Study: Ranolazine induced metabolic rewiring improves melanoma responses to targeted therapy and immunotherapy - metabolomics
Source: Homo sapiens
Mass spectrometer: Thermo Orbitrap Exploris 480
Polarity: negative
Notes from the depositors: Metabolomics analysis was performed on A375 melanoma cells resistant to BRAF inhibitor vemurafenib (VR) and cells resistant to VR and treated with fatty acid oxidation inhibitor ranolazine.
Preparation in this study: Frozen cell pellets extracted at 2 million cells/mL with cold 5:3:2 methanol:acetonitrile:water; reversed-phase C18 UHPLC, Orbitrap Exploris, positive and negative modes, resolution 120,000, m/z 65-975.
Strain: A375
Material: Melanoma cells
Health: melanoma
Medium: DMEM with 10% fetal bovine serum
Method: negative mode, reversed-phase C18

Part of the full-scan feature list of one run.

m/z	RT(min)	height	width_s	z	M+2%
860.937	0.75	1.6e5	5	-	-
635.013	0.75	1.2e5	3	-	-
442.993	0.75	5.2e5	7	-	-
709.979	0.75	4.1e5	5	-	-
180.067	0.75	3.9e5	1	-	-
567.986	0.75	3.0e5	5	-	-
822.006	0.75	2.5e5	5	-	-
764.977	0.75	2.5e5	5	1	-
480.990	0.75	2.4e5	6	-	-
866.977	0.75	2.4e5	2	-	-
649.030	0.75	2.3e5	5	-	-
744.475	0.75	2.2e5	3	-	-
115.076	0.75	2.1e5	12	-	-
567.028	0.75	2.0e5	4	-	-
468.946	0.75	1.9e5	11	-	-
142.975	0.75	1.8e5	9	-	-
697.957	0.75	1.8e5	3	-	-
907.979	0.75	1.8e5	3	-	-
833.963	0.75	1.7e5	3	-	-
650.491	0.75	1.7e5	3	-	-
606.999	0.75	1.7e5	5	-	-
621.470	0.75	1.6e5	4	-	-
616.975	0.75	1.3e5	2	-	-
376.097	0.75	1.2e5	1	-	-
562.993	0.75	1.2e5	4	-	-
826.477	0.75	1.2e5	4	-	-
822.983	0.75	1.1e5	4	-	-
772.951	0.75	1.0e5	2	-	-
227.401	0.76	6.0e5	4	-	-
615.995	0.76	4.1e5	5	2	-
731.992	0.76	3.5e5	2	-	-
836.976	0.76	2.9e5	6	-	-
635.992	0.76	2.9e5	3	-	-
860.995	0.76	2.4e5	4	-	-
657.976	0.76	1.8e5	5	-	-
479.978	0.76	1.6e5	6	-	-
165.028	0.76	1.6e5	5	-	-
715.957	0.76	1.5e5	6	-	-
698.500	0.76	1.4e5	3	-	-
869.993	0.76	1.3e5	2	-	-
551.953	0.76	1.2e5	2	-	-
740.979	0.76	1.1e5	5	-	-
341.197	0.76	1.1e5	2	-	-
696.989	0.76	6.6e5	6	1	-
661.970	0.76	5.6e5	4	2	-
668.977	0.76	4.7e5	4	-	-
750.980	0.76	3.5e5	3	-	-
802.953	0.76	3.2e5	4	1	-
736.965	0.76	3.0e5	2	-	-
613.960	0.76	2.6e5	3	-	-
398.988	0.76	2.4e5	9	-	-
707.945	0.76	2.0e5	3	-	-
870.941	0.76	2.0e5	5	-	-
669.957	0.76	1.9e5	5	-	-
792.484	0.76	1.8e5	2	-	-
623.982	0.76	1.7e5	4	-	-
777.967	0.76	1.6e5	6	-	-
387.010	0.76	1.6e5	4	-	-
87.045	0.76	1.6e5	41	-	-
385.008	0.76	1.5e5	2	-	-
609.489	0.76	1.5e5	3	-	-
873.984	0.76	1.4e5	2	-	-
849.937	0.76	1.3e5	5	-	-
73.000	0.76	1.1e5	3	-	-
471.991	0.76	7.7e4	2	-	-
844.964	0.77	5.6e5	5	1	27
672.971	0.77	5.0e5	6	-	-
627.976	0.77	4.7e5	4	1	-
346.019	0.77	4.2e5	8	-	-
649.989	0.77	4.1e5	4	-	-
428.022	0.77	3.7e5	7	-	-
577.010	0.77	3.6e5	5	-	-
647.971	0.77	2.9e5	4	-	-
655.959	0.77	2.7e5	3	-	-
628.966	0.77	2.6e5	4	-	-
784.975	0.77	2.5e5	4	-	-
683.982	0.77	2.2e5	4	1	-
640.964	0.77	2.2e5	4	-	-
725.987	0.77	1.9e5	4	-	-
615.953	0.77	1.5e5	4	-	-
674.957	0.77	1.4e5	4	-	-
831.951	0.77	1.2e5	3	-	-
852.951	0.77	1.2e5	2	-	-
586.974	0.77	4.3e5	4	1	-
702.970	0.77	3.6e5	5	2	-
743.972	0.77	3.5e5	5	-	-
658.955	0.77	3.4e5	5	1	-
912.952	0.77	3.4e5	5	-	-
695.963	0.77	2.5e5	5	-	-
688.973	0.77	2.4e5	4	2	-
594.990	0.77	2.2e5	5	-	-
710.481	0.77	2.1e5	2	-	-
837.956	0.77	1.9e5	6	-	-
705.985	0.77	1.4e5	2	-	-
689.952	0.77	1.2e5	4	-	-
890.938	0.77	1.0e5	2	-	-
648.473	0.77	9.9e4	2	-	-
861.917	0.77	9.7e4	2	-	-
770.976	0.77	8.4e4	2	-	-
599.962	0.78	3.2e5	4	-	-
